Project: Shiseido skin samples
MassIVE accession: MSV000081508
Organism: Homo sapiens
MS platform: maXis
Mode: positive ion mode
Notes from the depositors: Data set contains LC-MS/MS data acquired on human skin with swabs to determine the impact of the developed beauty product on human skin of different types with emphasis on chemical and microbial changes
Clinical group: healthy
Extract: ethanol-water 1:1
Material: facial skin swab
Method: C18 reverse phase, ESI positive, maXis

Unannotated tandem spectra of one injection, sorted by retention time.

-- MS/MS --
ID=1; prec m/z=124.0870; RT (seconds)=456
[124.086 100]
[123.056 14]
[124.034 13]
[123.092 13]
[124.126 11]

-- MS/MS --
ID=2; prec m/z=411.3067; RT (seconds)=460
[411.305 100]
[175.015 15]
[172.991 12]
[391.316 12]
[283.016 11]
[230.843 10]
[351.033 9]
[373.165 9]
[299.093 8]
[240.923 8]
[393.350 8]
[172.046 8]
[221.185 7]
[409.265 6]
[197.812 4]
[359.058 2]

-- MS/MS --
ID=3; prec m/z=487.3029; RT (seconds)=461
[487.308 100]
[199.169 44]
[200.174 16]
[484.800 12]
[484.286 10]
[332.678 8]
[155.140 8]
[224.103 5]
[355.910 5]
[89.061 5]
[237.188 5]
[485.312 4]
[195.118 4]
[189.109 4]
[316.115 4]
[233.061 4]
[208.095 4]
[353.294 3]

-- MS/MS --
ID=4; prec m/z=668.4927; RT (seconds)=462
[668.495 100]
[199.169 70]
[171.138 65]
[200.173 17]
[172.142 12]
[623.714 4]
[380.860 4]
[651.460 3]
[647.406 3]
[439.180 3]
[299.231 3]
[590.397 3]
[298.284 3]
[520.302 3]
[592.738 3]
[287.220 2]
[347.326 2]
[215.159 2]

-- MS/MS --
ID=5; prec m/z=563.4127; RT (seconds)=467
[199.168 100]
[171.137 94]
[200.171 14]
[172.139 6]
[309.281 3]
[127.111 3]
[304.213 3]
[274.932 2]
[243.196 2]

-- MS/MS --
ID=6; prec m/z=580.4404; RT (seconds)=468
[171.137 100]
[199.168 95]
[311.293 71]
[580.438 68]
[172.141 24]
[109.099 18]
[224.131 14]
[200.149 13]
[431.349 13]
[297.273 12]
[310.274 12]
[439.258 11]
[567.840 11]
[97.100 10]
[200.175 10]
[285.247 10]
[493.200 10]
[429.363 10]

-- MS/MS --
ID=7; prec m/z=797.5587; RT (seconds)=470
[199.169 100]
[731.497 33]
[732.486 19]
[200.174 16]
[794.568 7]
[797.556 6]
[300.216 5]
[753.461 5]
[311.293 4]
[354.181 4]
[747.458 4]
[765.448 4]
[374.755 4]
[201.175 4]
[184.078 4]
[221.139 4]
[793.473 3]
[695.432 3]

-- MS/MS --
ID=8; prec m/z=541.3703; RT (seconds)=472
[541.366 100]
[539.408 11]
[293.953 8]
[381.296 7]
[539.544 7]
[537.497 6]
[316.174 5]
[479.318 5]
[501.288 5]
[523.423 3]
[386.959 2]
[282.703 2]
[539.348 1]

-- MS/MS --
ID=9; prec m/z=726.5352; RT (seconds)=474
[199.169 100]
[726.541 47]
[171.139 24]
[643.435 21]
[407.189 11]
[610.777 10]
[200.164 9]
[479.229 9]
[512.691 9]
[331.204 9]
[357.148 9]
[209.014 8]
[239.170 8]
[637.448 8]
[200.187 8]
[706.339 8]
[724.702 8]
[231.014 7]

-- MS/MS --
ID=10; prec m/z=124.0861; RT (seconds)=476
[124.086 100]
[124.033 14]
[123.094 8]
[123.145 3]

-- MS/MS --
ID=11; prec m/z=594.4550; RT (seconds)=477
[199.169 100]
[594.453 26]
[577.435 21]
[171.135 10]
[200.171 8]
[578.438 7]
[317.229 7]
[471.365 4]
[592.863 4]
[589.379 3]
[401.252 3]
[215.158 3]
[315.290 3]
[492.394 3]
[579.430 3]
[273.206 3]
[559.829 3]
[591.389 2]

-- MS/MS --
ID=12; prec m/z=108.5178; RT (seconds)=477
[99.512 100]
[108.518 28]

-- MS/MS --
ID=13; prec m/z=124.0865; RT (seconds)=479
[124.087 100]
[123.091 19]
[124.040 3]

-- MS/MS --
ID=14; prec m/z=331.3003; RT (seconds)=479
[331.302 100]
[313.291 25]
[135.083 12]
[97.125 10]
[249.112 9]
[131.105 8]
[212.055 7]
[257.844 7]
[284.811 7]
[288.887 6]
[159.198 2]

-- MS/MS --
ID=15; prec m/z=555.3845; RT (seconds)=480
[555.385 100]
[553.380 4]
[553.435 3]
[553.870 3]
[420.760 3]
[320.177 3]
[200.169 3]
[553.785 2]
[226.951 2]
[190.905 2]
[538.001 2]
[282.919 2]
[177.130 2]
[517.072 2]
[217.002 2]
[127.112 2]
[421.308 2]
[381.843 2]

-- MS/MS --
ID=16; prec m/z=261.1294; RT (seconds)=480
[261.128 100]
[184.100 9]
[202.897 8]
[202.078 5]

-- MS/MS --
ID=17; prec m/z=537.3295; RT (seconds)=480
[537.328 100]
[171.140 17]
[262.132 10]
[454.887 8]
[492.705 8]
[261.105 7]
[420.780 7]
[460.751 6]
[479.306 6]
[497.417 6]
[145.091 6]
[521.368 6]
[344.820 5]
[400.149 5]
[284.257 5]
[438.657 5]
[498.823 5]
[509.228 5]

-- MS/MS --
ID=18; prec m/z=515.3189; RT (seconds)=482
[515.322 100]
[513.363 32]
[171.143 32]
[218.894 14]
[426.382 12]
[513.420 12]
[448.968 11]
[196.062 11]
[403.910 11]
[297.905 10]
[344.914 10]
[372.718 10]
[498.734 9]
[400.815 9]
[471.903 6]
[472.936 6]
[503.274 4]
[503.240 4]

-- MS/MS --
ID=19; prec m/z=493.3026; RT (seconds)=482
[493.306 100]
[171.136 13]
[107.084 11]
[441.727 11]
[151.016 10]
[203.053 10]
[277.211 9]
[241.158 9]
[469.840 7]
[446.812 6]
[491.301 6]
[343.202 4]
[396.928 4]
[343.243 2]

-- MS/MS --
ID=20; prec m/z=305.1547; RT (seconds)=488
[305.154 100]
[281.906 14]
[303.135 10]
[224.167 9]
[254.908 8]
[121.081 7]
[246.160 7]
[228.907 6]
[178.872 4]

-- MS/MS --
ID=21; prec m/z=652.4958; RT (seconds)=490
[199.168 100]
[652.499 44]
[200.172 11]
[227.199 3]
[171.139 3]
[199.203 2]

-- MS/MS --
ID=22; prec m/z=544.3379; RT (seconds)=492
[544.338 100]
[137.128 11]
[171.139 11]
[207.038 9]
[523.759 7]
[531.497 6]
[147.116 6]
[344.815 5]
[370.250 5]
[517.289 5]
[427.138 4]
[482.765 4]
[127.109 4]
[489.165 4]
[362.814 4]
[199.066 4]
[511.383 4]
[542.266 3]

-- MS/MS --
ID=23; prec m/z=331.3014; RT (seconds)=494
[331.302 100]
[313.295 29]
[247.900 14]
[285.162 14]
[202.099 12]
[140.059 12]
[314.292 11]
[155.125 10]
[195.140 9]
[117.064 9]
[302.819 8]
[168.861 7]
[290.877 6]
[319.877 3]

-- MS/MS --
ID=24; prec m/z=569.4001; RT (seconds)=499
[569.402 100]
[171.138 35]
[199.202 12]
[199.173 10]
[330.194 9]
[177.114 9]
[137.131 9]
[128.119 9]
[567.416 8]
[133.107 8]
[131.071 7]
[191.904 7]
[567.391 7]
[566.476 7]
[567.574 7]
[449.235 6]
[233.144 6]
[513.048 6]

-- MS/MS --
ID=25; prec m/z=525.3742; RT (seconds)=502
[525.374 100]
[171.136 8]
[200.926 4]
[280.259 3]
[364.068 3]
[342.825 3]
[444.288 3]
[297.073 3]
[453.140 3]
[428.307 3]
[156.066 3]
[507.421 2]
[523.365 2]
[437.242 2]
[486.397 2]
[485.676 1]
[356.181 1]

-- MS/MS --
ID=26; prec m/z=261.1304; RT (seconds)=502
[261.129 100]
[221.052 7]
[215.886 6]
[229.070 6]

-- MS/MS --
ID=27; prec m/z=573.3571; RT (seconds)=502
[573.358 100]
[571.421 44]
[208.146 17]
[570.403 17]
[516.212 17]
[537.001 17]
[101.071 16]
[570.487 16]
[289.018 15]
[171.134 14]
[227.196 14]
[120.954 13]
[570.844 13]
[199.165 13]
[460.812 12]
[571.469 8]
[566.710 7]
[571.690 6]

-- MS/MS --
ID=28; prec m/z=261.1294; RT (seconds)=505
[261.133 100]
[243.904 9]
[219.125 7]
[198.079 5]
[236.891 5]

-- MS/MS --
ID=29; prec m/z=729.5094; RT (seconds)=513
[729.511 100]
[727.426 1]
[559.904 1]
[726.896 1]
[608.865 1]
[727.994 1]
[438.753 1]
[487.284 1]
[229.101 1]
[117.092 1]
[81.027 1]
[414.267 1]
[559.796 1]
[133.083 1]
[183.064 1]
[275.080 1]
[529.341 1]
[707.447 1]

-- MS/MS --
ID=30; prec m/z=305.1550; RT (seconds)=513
[305.156 100]
[243.908 8]
[282.896 7]
[158.965 6]
[141.983 6]
[245.871 6]
[246.879 4]
[230.854 2]

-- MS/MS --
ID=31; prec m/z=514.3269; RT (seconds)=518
[514.327 100]
[171.138 29]
[511.404 22]
[199.168 18]
[159.107 15]
[331.119 15]
[388.774 13]
[216.107 13]
[294.878 12]
[512.397 11]
[512.362 11]
[499.303 10]
[512.416 10]
[495.426 10]
[497.361 8]
[512.068 6]
[344.776 6]
[234.064 3]

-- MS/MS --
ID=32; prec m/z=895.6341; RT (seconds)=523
[171.138 100]
[199.169 52]
[172.140 13]
[200.173 7]
[271.191 4]
[895.637 4]
[315.217 3]

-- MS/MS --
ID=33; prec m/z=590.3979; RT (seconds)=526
[587.547 100]
[588.552 88]
[588.383 13]
[587.371 9]
[321.075 8]
[587.437 8]
[304.140 7]
[206.995 7]
[308.248 6]
[524.857 6]
[151.099 5]
[208.909 5]
[375.287 5]
[447.340 5]
[255.231 5]
[320.857 4]
[463.242 4]
[546.971 4]

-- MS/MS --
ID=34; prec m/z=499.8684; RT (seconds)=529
[351.200 100]
[133.082 58]
[85.101 40]
[144.072 19]
[254.147 19]
[459.285 19]
[166.089 18]
[188.103 17]
[351.167 16]
[99.113 16]
[171.135 15]
[418.718 15]
[211.238 15]
[285.807 13]
[481.265 13]
[195.123 12]
[348.303 12]
[240.109 12]

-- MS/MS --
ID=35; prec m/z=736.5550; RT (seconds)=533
[171.138 100]
[736.559 73]
[199.169 54]
[172.144 13]
[734.970 10]
[157.121 7]
[221.141 5]
[460.282 5]
[703.032 5]
[133.090 5]
[156.096 4]
[620.783 4]
[733.661 4]
[171.216 4]
[269.260 4]
[569.363 4]
[239.096 4]
[303.213 4]

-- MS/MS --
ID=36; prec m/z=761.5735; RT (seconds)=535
[761.571 100]
[758.543 27]
[101.071 22]
[759.551 22]
[757.549 12]
[758.594 10]
[757.615 5]
[478.968 3]
[641.471 3]
[381.067 3]
[437.237 3]
[650.910 3]
[474.986 3]
[550.845 3]
[533.320 2]
[378.732 2]
[447.298 2]
[302.057 2]

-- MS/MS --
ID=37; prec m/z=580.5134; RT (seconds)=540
[580.518 100]
[133.088 60]
[563.545 54]
[324.286 37]
[89.060 33]
[563.497 30]
[578.498 26]
[243.068 25]
[169.029 21]
[280.270 21]
[312.307 21]
[177.113 20]
[231.061 20]
[193.102 20]
[263.229 19]
[235.026 16]
[255.266 16]
[564.503 16]

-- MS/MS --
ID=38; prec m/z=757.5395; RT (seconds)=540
[757.544 100]
[755.479 5]
[400.251 5]
[755.617 4]
[697.416 4]
[628.908 4]
[686.436 4]
[309.280 4]
[670.491 4]
[722.678 4]
[503.132 4]
[452.841 4]
[667.449 4]
[679.491 3]
[682.454 3]
[431.261 3]
[147.097 3]
[754.650 3]

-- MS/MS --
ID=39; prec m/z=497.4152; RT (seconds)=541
[497.417 100]
[253.137 13]
[234.085 9]
[495.344 9]
[449.382 8]
[199.164 7]
[270.258 7]
[190.905 7]
[333.243 6]
[195.122 6]
[323.858 5]
[479.440 5]
[235.049 5]
[410.766 4]
[278.852 4]
[333.159 4]
[495.141 4]
[285.243 3]

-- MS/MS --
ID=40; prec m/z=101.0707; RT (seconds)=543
[101.071 100]
[101.035 14]
[101.120 4]

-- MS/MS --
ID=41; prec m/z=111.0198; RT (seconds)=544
[110.072 100]
[111.092 17]

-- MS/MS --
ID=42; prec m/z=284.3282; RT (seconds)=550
[284.332 100]
[279.918 22]
[177.113 11]
[158.962 10]
[141.125 9]
[239.154 8]
[250.141 8]
[240.915 7]
[190.873 6]
[267.166 6]
[111.117 5]
[242.122 2]

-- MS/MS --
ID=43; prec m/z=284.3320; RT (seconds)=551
[284.334 100]
[261.893 30]
[230.863 18]
[176.111 18]
[213.149 18]
[249.864 16]
[184.166 15]
[146.939 14]
[262.890 13]
[246.877 12]
[267.137 11]
[251.904 10]
[279.906 10]
[252.269 9]
[256.903 3]

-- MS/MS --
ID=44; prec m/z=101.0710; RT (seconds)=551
[101.071 100]

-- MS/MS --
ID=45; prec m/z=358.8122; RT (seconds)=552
[190.899 100]
[208.912 40]
[179.091 31]
[184.894 21]
[357.256 18]
[317.877 8]

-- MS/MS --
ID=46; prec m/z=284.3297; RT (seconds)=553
[284.331 100]
[261.895 18]
[262.898 12]
[239.145 9]
[89.059 9]
[216.884 8]
[192.872 8]
[263.892 8]
[256.879 7]
[267.145 3]
[279.904 3]

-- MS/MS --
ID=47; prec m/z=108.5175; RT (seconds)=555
[108.055 100]

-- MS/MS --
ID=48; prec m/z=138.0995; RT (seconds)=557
[138.103 100]
[98.059 28]
[97.078 18]

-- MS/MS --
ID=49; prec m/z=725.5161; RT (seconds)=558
[725.518 100]
[365.212 10]
[723.831 9]
[447.299 9]
[566.897 9]
[629.606 8]
[209.111 7]
[117.091 7]
[597.017 7]
[680.416 7]
[549.350 6]
[282.331 6]
[286.840 6]
[723.588 6]
[163.086 6]
[396.789 5]
[526.372 5]
[587.548 5]

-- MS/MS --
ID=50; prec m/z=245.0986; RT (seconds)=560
[245.100 100]
[124.089 18]
[186.124 17]
[126.137 15]
[237.269 4]

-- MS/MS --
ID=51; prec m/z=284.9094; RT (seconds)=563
[279.900 100]
[135.970 75]
[216.919 54]
[266.898 51]
[283.156 48]
[217.880 47]
[233.900 46]
[267.142 41]
[281.031 39]
[243.132 34]

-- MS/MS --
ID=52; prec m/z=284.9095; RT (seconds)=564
[279.912 100]
[90.975 93]
[159.097 93]
[283.108 77]
[228.958 72]
[283.219 72]
[190.884 68]
[216.921 66]
[233.896 66]
[264.921 63]
[243.886 60]
[220.863 54]
[261.890 53]
[283.266 53]
[80.946 12]

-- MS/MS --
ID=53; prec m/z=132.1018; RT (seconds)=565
[86.095 100]
[132.106 80]
[118.992 54]

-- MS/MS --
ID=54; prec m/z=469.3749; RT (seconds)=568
[469.380 100]
[287.172 17]
[308.819 12]
[281.292 10]
[298.078 10]
[226.948 9]
[335.848 8]
[374.764 8]
[216.914 6]
[467.259 5]
[302.966 5]
[462.986 4]
[312.170 3]
[467.190 2]

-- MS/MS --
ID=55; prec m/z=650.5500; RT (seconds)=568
[650.554 100]
[402.337 33]
[334.271 26]
[99.080 17]
[369.340 17]
[160.057 16]
[104.068 16]
[647.341 16]
[130.155 15]
[351.844 14]
[352.785 14]
[292.934 14]
[316.855 13]
[318.107 13]
[647.426 13]
[338.109 12]
[325.117 11]
[588.534 11]

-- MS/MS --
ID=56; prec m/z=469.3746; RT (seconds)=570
[469.375 100]
[258.168 14]
[403.069 11]
[362.088 10]
[344.816 10]
[401.232 9]
[451.443 7]
[80.948 7]
[287.171 7]
[335.186 6]
[345.110 6]
[104.972 6]
[288.205 4]
[302.815 3]

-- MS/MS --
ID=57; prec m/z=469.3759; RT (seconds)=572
[469.377 100]
[425.375 12]
[287.177 9]
[175.021 9]
[288.194 9]
[174.157 8]
[140.069 8]
[255.940 8]
[431.141 8]
[322.996 7]
[163.912 7]
[467.242 7]
[261.168 6]
[149.053 5]
[424.951 3]
[175.820 2]

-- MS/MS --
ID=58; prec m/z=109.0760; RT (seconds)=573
[109.078 100]
[105.744 10]

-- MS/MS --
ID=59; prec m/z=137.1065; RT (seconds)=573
[137.108 100]
[136.086 45]
[137.029 27]
[137.071 21]

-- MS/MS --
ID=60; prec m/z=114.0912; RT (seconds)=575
[114.090 100]
[114.060 29]

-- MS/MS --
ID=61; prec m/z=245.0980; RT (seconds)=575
[245.098 100]
[107.966 62]
[207.982 25]
[164.089 24]
[90.973 22]
[229.131 19]
[124.086 17]
[203.957 17]

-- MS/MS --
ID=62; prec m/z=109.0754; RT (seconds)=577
[109.076 100]
[108.081 23]

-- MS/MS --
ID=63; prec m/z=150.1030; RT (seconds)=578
[150.103 100]
[80.949 25]

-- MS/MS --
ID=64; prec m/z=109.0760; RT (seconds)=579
[109.073 100]
[100.508 24]

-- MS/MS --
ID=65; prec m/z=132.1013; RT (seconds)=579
[132.104 100]
[108.516 42]

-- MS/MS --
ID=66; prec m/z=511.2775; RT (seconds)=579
[142.937 100]
[511.278 29]
[469.371 18]
[144.933 18]
[449.134 18]
[395.157 17]
[445.022 16]
[282.283 16]
[306.841 15]
[470.361 15]
[509.505 14]
[254.283 14]
[274.889 14]
[172.980 13]
[226.213 13]
[303.078 12]
[287.171 11]
[344.925 11]

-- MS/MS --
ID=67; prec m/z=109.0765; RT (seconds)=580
[109.077 100]
[96.165 4]

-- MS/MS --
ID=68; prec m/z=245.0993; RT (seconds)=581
[245.096 100]
[90.978 29]
[227.204 22]
[226.945 18]
[124.102 17]
[226.066 15]

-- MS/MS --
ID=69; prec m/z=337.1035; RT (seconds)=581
[337.107 100]
[162.904 21]
[254.987 12]
[319.284 12]
[243.093 11]

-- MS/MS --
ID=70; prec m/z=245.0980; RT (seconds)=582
[245.099 100]
[158.960 30]
[124.133 26]
[168.931 15]
[205.166 13]

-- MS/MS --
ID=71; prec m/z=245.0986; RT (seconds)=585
[245.101 100]
[107.061 26]
[169.097 21]
[204.155 7]
[177.902 5]

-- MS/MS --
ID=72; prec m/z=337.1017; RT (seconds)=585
[337.104 100]
[132.988 53]
[335.161 37]
[83.087 25]
[335.278 21]
[187.814 5]

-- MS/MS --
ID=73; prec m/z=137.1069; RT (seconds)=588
[137.103 100]
[136.978 31]
[136.087 26]
[136.068 19]

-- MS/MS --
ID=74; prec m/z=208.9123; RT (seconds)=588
[148.087 100]
[190.926 73]
[190.895 53]
[82.940 47]
